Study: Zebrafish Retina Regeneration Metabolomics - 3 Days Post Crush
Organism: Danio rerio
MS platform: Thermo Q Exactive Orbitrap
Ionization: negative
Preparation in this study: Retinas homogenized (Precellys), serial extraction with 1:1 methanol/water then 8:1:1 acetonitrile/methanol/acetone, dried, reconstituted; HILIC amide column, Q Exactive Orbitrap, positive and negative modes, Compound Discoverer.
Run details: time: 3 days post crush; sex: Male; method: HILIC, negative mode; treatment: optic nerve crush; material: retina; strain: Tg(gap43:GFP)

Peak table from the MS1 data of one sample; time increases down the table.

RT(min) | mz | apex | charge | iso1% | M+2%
2.16 | 291.201 | 1.1e5 | - | - | -
2.16 | 277.185 | 1.0e5 | - | - | -
2.17 | 133.076 | 3.4e5 | - | - | -
2.17 | 224.060 | 3.2e5 | - | - | -
2.17 | 107.049 | 2.0e5 | - | - | -
2.17 | 189.139 | 1.5e5 | - | - | -
2.17 | 251.127 | 1.1e5 | - | - | -
2.17 | 116.920 | 1.0e5 | - | - | -
2.19 | 114.019 | 3.0e5 | - | - | -
2.19 | 173.039 | 1.2e5 | - | - | -
2.19 | 123.978 | 1.2e5 | - | - | -
2.21 | 135.050 | 2.1e6 | - | - | -
2.21 | 135.075 | 2.0e6 | - | - | -
2.21 | 171.042 | 3.8e5 | - | - | -
2.21 | 235.974 | 1.5e5 | - | - | -
2.23 | 135.043 | 7.2e5 | - | - | -
2.23 | 230.148 | 2.0e5 | - | - | -
2.23 | 125.046 | 1.9e5 | - | - | -
2.23 | 184.934 | 1.4e5 | - | - | -
2.23 | 222.901 | 1.3e5 | - | - | -
2.24 | 195.087 | 1.5e6 | 1 | 8 | -
2.24 | 132.923 | 9.2e5 | - | - | -
2.24 | 135.065 | 5.3e5 | - | - | -
2.24 | 217.854 | 4.7e5 | - | - | -
2.24 | 256.847 | 4.1e5 | - | - | -
2.24 | 106.041 | 3.6e5 | - | - | -
2.24 | 234.976 | 3.2e5 | - | - | -
2.24 | 214.859 | 2.1e5 | - | - | -
2.24 | 174.977 | 1.5e5 | - | - | -
2.24 | 199.851 | 1.2e5 | - | - | -
2.24 | 161.943 | 1.1e5 | - | - | -
2.24 | 132.056 | 1.1e5 | - | - | -
2.24 | 156.920 | 1.1e5 | - | - | -
2.26 | 117.018 | 1.0e6 | 1 | 6 | -
2.26 | 178.073 | 1.2e5 | - | - | -
2.28 | 135.075 | 2.0e6 | - | - | -
2.28 | 99.925 | 1.0e6 | - | - | -
2.30 | 288.930 | 1.4e6 | 1 | 14 | -
2.30 | 161.009 | 3.4e5 | - | - | -
2.30 | 293.994 | 2.3e5 | - | - | -
